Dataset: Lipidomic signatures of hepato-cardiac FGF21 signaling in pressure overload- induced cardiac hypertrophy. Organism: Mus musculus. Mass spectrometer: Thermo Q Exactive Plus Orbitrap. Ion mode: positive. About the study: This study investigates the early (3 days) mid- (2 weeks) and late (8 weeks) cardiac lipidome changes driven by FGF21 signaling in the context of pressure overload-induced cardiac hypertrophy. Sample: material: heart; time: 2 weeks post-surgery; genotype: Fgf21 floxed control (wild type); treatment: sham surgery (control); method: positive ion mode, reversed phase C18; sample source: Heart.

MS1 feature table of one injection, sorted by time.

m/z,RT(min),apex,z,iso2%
808.585,11.40,4.7e5,1,-
798.636,11.40,1.6e5,1,-
704.560,11.42,3.5e5,1,-
895.710,11.42,8.6e4,-,-
723.176,11.44,9.7e4,-,-
723.846,11.44,9.2e4,-,-
820.653,11.45,1.0e6,1,12
806.636,11.45,1.5e5,-,-
724.609,11.45,1.3e5,1,-
784.582,11.49,1.8e6,1,-
634.541,11.49,4.9e5,1,-
639.496,11.49,9.5e4,1,-
195.122,11.51,1.5e5,-,-
225.209,11.53,8.6e4,-,-
820.584,11.54,8.6e5,1,-
869.559,11.54,9.6e4,1,-
798.088,11.56,7.8e4,-,-
865.651,11.57,8.5e5,1,8
786.585,11.57,2.1e5,-,-
876.647,11.60,1.7e5,-,-
838.653,11.60,1.0e5,-,-
852.669,11.60,8.2e4,-,-
768.577,11.62,1.9e5,1,-
787.589,11.62,1.2e5,-,-
758.606,11.65,1.7e5,-,-
1490.150,11.65,1.1e5,1,60
760.587,11.67,5.2e5,-,-
815.660,11.67,1.4e5,1,-
877.649,11.67,9.4e4,-,-
750.541,11.68,6.2e5,1,-
478.292,11.68,1.3e5,-,-
643.529,11.68,7.8e4,-,-
910.522,11.68,7.6e4,-,-
660.556,11.70,1.0e6,1,9
833.650,11.70,6.6e5,1,13
1456.107,11.70,2.5e5,1,39
829.679,11.70,1.1e5,-,-
587.539,11.70,1.1e5,1,-
460.281,11.70,8.5e4,-,-
754.575,11.71,1.9e6,1,13
742.611,11.71,3.4e5,1,-
914.662,11.71,1.1e5,1,-
792.626,11.72,6.1e5,-,-
921.725,11.72,1.6e5,1,-
184.073,11.74,1.5e6,-,-
832.652,11.74,3.3e5,-,-
850.631,11.75,1.1e6,1,-
848.675,11.75,2.9e5,-,-
572.399,11.75,1.3e5,3,-
858.094,11.75,1.1e5,1,-
677.465,11.75,9.1e4,-,-
758.570,11.76,1.5e6,1,-
811.601,11.78,2.1e6,-,-
786.642,11.78,1.2e6,1,-
799.605,11.78,8.2e4,2,-
823.607,11.78,7.9e4,-,-
195.122,11.79,1.7e5,-,-
891.538,11.79,1.2e5,-,-
858.596,11.79,1.1e5,-,-
849.678,11.79,8.3e4,-,-
817.075,11.79,8.1e4,2,-
826.630,11.81,6.3e5,1,15
550.628,11.81,2.5e5,1,-
573.068,11.81,1.6e5,-,-
180.138,11.81,1.5e5,-,-
197.278,11.81,9.6e4,-,-
890.540,11.81,9.4e4,-,-
846.668,11.82,2.1e6,-,-
807.632,11.82,9.7e5,1,12
812.600,11.82,4.8e5,-,-
826.571,11.82,3.9e5,1,18
735.609,11.82,1.1e5,-,-
947.590,11.82,1.0e5,1,-
808.571,11.82,7.7e4,-,-
790.573,11.84,1.7e6,1,16
1211.380,11.84,8.2e4,-,-
677.214,11.85,9.7e4,-,-
195.122,11.87,1.6e5,-,-
802.570,11.87,1.2e5,1,-
878.586,11.88,1.3e5,-,-
847.672,11.89,1.1e6,-,-
811.096,11.89,1.4e5,-,-
812.555,11.89,1.1e5,-,-
602.586,11.89,7.7e4,-,-
734.606,11.91,2.0e5,-,-
566.551,11.95,2.1e6,1,7
848.654,11.95,7.7e4,-,-
548.540,11.96,1.2e6,1,8
588.532,11.96,2.4e5,1,-
195.138,11.96,7.5e4,-,-
653.656,11.97,2.0e5,1,-
818.565,11.97,1.8e5,1,-
625.624,11.97,7.9e4,-,-
686.572,11.99,6.2e5,1,-
846.600,11.99,2.1e5,1,-
624.604,11.99,2.1e5,1,-
667.671,11.99,1.7e5,1,-
610.588,11.99,1.6e5,-,-
895.576,11.99,1.5e5,1,-
752.511,11.99,8.7e4,-,-
770.571,12.00,2.8e5,1,-
564.384,12.00,8.0e4,-,-
714.603,12.00,7.9e4,-,-
808.584,12.02,1.3e5,-,-
691.527,12.02,7.9e4,1,-
751.843,12.03,9.8e4,-,-
164.143,12.05,4.1e5,-,-
842.567,12.05,3.9e5,1,-
195.123,12.06,1.6e5,-,-
860.614,12.12,1.7e5,1,-
337.273,12.13,1.5e5,-,-
575.504,12.13,1.3e5,1,-
610.541,12.15,2.1e6,1,9
615.496,12.15,1.5e6,1,7
631.470,12.15,2.8e5,1,-
313.273,12.15,2.4e5,-,-
638.572,12.15,1.9e5,1,-
652.588,12.15,1.2e5,1,-
694.635,12.15,7.6e4,-,-
841.641,12.16,7.8e4,-,-
752.177,12.21,1.3e5,-,-
742.536,12.23,2.0e5,1,-
890.663,12.23,8.2e4,1,-
865.651,12.25,6.0e5,1,-
804.591,12.26,3.3e5,1,-
872.685,12.26,2.2e5,1,-
720.555,12.27,2.1e6,1,9
730.576,12.27,1.6e6,1,10
864.648,12.29,1.1e6,-,-
513.843,12.33,5.1e5,1,-
531.854,12.33,2.1e5,-,-
573.900,12.33,1.7e5,-,-
184.985,12.33,1.2e5,-,-
822.601,12.33,9.4e4,1,-
470.812,12.33,8.7e4,-,-
554.870,12.33,8.1e4,-,-
778.576,12.41,1.5e6,1,11
195.123,12.41,1.6e5,-,-
800.557,12.41,1.6e5,1,-
337.273,12.44,1.3e5,-,-
641.512,12.46,1.5e6,1,9
664.587,12.46,3.1e5,1,-
657.486,12.46,2.9e5,1,-
678.603,12.46,2.5e5,1,-
720.650,12.46,1.6e5,1,-
619.530,12.46,9.5e4,1,-
663.566,12.46,8.7e4,-,-
756.635,12.48,3.7e5,1,-
651.640,12.48,2.0e5,-,-
792.591,12.48,1.5e5,1,-
339.289,12.48,1.2e5,-,-
601.519,12.48,1.1e5,1,-
614.548,12.49,9.0e5,1,7
693.687,12.49,4.7e5,1,12
778.616,12.49,2.5e5,1,-
195.123,12.49,1.6e5,-,-
738.624,12.49,9.1e4,1,-
679.671,12.50,6.1e5,1,11
665.656,12.50,9.2e4,1,-
650.620,12.52,9.6e5,1,8
652.643,12.52,9.7e4,-,-
636.604,12.53,5.6e5,1,10
618.582,12.53,8.3e4,-,-
754.575,12.54,6.6e5,1,11
328.196,12.54,8.4e4,-,-
761.654,12.55,9.2e5,1,11
808.586,12.57,4.8e5,1,-
334.222,12.57,9.6e4,-,-
783.636,12.57,8.7e4,1,-
716.560,12.62,8.0e4,-,-
768.552,12.65,8.7e5,1,10
790.534,12.65,1.9e5,1,-
605.551,12.65,1.3e5,1,-
872.654,12.65,9.1e4,1,-
833.674,12.66,9.8e4,1,-
660.557,12.68,2.2e5,1,-
352.233,12.68,9.6e4,-,-
665.512,12.69,1.0e5,1,-
846.637,12.70,2.1e5,1,-
700.564,12.76,1.2e5,1,-
774.592,12.76,1.1e5,-,-
1359.850,12.79,1.1e5,1,-
225.209,12.80,2.1e5,-,-
211.193,12.84,1.8e5,-,-
335.162,12.84,7.9e4,-,-
1337.868,12.84,7.8e4,1,-
239.225,12.85,9.6e4,-,-
1333.833,12.96,1.5e5,1,32
650.620,12.96,1.0e5,-,-
796.586,12.97,1.8e6,1,-
592.567,12.97,5.6e5,1,-
856.681,12.97,4.8e5,1,18
574.556,12.97,3.0e5,1,-
898.728,12.97,2.6e5,1,23
855.661,12.97,2.1e5,1,-
818.568,12.97,1.7e5,1,-
392.264,12.97,1.0e5,-,-
833.605,12.97,9.8e4,-,-
822.654,12.97,8.3e4,-,-
869.677,12.98,3.7e5,1,-
